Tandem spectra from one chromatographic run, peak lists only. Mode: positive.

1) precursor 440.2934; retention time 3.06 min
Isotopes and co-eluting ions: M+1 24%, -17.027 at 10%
<pre>
	44.0506=2754
	80.9265=1377
	95.0647=1377
	101.0650=1377
	104.1097=2754
	121.0847=1377
	181.8860=1377
	184.0837=10000
	218.2746=1377
	253.0145=1377
	256.9732=6885
	285.9555=1377
	289.7634=1377
	299.2754=4131
</pre>

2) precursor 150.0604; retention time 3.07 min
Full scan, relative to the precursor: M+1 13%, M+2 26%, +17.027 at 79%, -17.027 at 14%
<pre>
	44.0525=5000
	53.0438=5000
	61.0102=10000
	65.0374=10000
	65.9689=5000
	67.0589=10000
	69.0880=5000
	77.0437=10000
	87.0052=5000
	93.0584=5000
	94.0738=5000
	96.0456=5000
	105.0597=10000
	106.0647=5000
</pre>

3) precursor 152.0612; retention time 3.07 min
<pre>
	41.9187=2856
	43.0195=3333
	44.9497=2856
	59.0514=3333
	69.9704=3333
	80.0440=3333
	94.0684=3333
	106.0690=3333
	107.0541=6665
	134.0634=3333
	135.0317=10000
	137.0512=3333
	142.9070=3333
	152.0643=3333
</pre>

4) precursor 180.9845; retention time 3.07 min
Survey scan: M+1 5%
<pre>
	54.9876=661
	71.9522=432
	98.9779=10000
</pre>

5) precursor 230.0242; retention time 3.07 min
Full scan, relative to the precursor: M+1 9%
<pre>
	54.9876=664
	56.9643=332
	57.0746=332
	71.9522=1328
	85.0849=332
	96.0896=332
	96.9996=1328
	98.9779=10000
	116.9863=332
	124.0110=1328
	170.8496=332
	185.0995=332
</pre>

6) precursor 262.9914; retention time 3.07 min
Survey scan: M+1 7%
<pre>
	50.9071=2500
	51.0114=2500
	60.8961=2500
	63.0412=2500
	81.0479=2500
	98.9779=7497
	101.0071=2500
	104.9920=7497
	136.0707=2500
	144.9708=2500
	147.0664=2500
	232.0820=10000
	233.1022=5000
	239.0989=5000
</pre>

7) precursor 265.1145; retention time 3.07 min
<pre>
	82.0314=1196
	119.0381=658
	122.0764=877
	136.0658=10000
	148.0702=877
	177.0700=439
	178.0738=1232
	196.9703=877
	217.1010=439
	223.9818=1238
	230.0781=439
	263.1056=439
</pre>

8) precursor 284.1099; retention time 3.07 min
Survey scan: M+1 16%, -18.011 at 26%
<pre>
	136.0642=10000
</pre>

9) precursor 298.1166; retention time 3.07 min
<pre>
	61.0091=1110
	69.0343=740
	75.0278=740
	98.9765=8433
	124.0094=740
	135.0334=740
	136.0674=10000
	145.0334=740
	152.0608=7295
	154.9337=740
	166.0797=6113
	172.0143=740
	214.9610=1481
	256.9732=5244
</pre>

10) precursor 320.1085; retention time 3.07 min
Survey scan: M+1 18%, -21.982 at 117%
<pre>
	98.9820=1674
	111.0546=1674
	127.8670=1674
	136.0592=3347
	138.0186=1674
	152.0643=1674
	154.9320=1674
	157.0541=1674
	166.0761=1674
	174.0423=6694
	181.9524=1674
	188.0615=10000
	192.9164=1674
	291.9973=3347
</pre>

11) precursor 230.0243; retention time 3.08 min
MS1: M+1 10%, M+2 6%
<pre>
	59.0611=2500
	64.0393=2142
	67.0554=2142
	67.9572=2142
	70.0692=2142
	77.0597=2142
	83.0234=2142
	83.9467=2142
	84.0819=5000
	96.9996=2500
	124.0078=10000
	127.9353=2500
	128.8494=2142
	187.1067=2500
</pre>

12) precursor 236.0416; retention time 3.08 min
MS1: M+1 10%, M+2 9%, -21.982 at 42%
<pre>
	59.0492=3333
	106.8738=3333
	110.0984=6665
	112.0625=3333
	113.0719=3333
	123.0675=3333
	124.0908=3333
	126.0570=6665
	136.0608=6665
	148.1232=3333
	154.1946=3333
	160.1282=3333
	177.1448=10000
	182.0111=3333
</pre>

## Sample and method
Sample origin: Homo sapiens
Instrument: ABI Sciex 6600 TripleTOF
Strain: MCF-7
Genotype: wild type
Material: breast cancer cells
Run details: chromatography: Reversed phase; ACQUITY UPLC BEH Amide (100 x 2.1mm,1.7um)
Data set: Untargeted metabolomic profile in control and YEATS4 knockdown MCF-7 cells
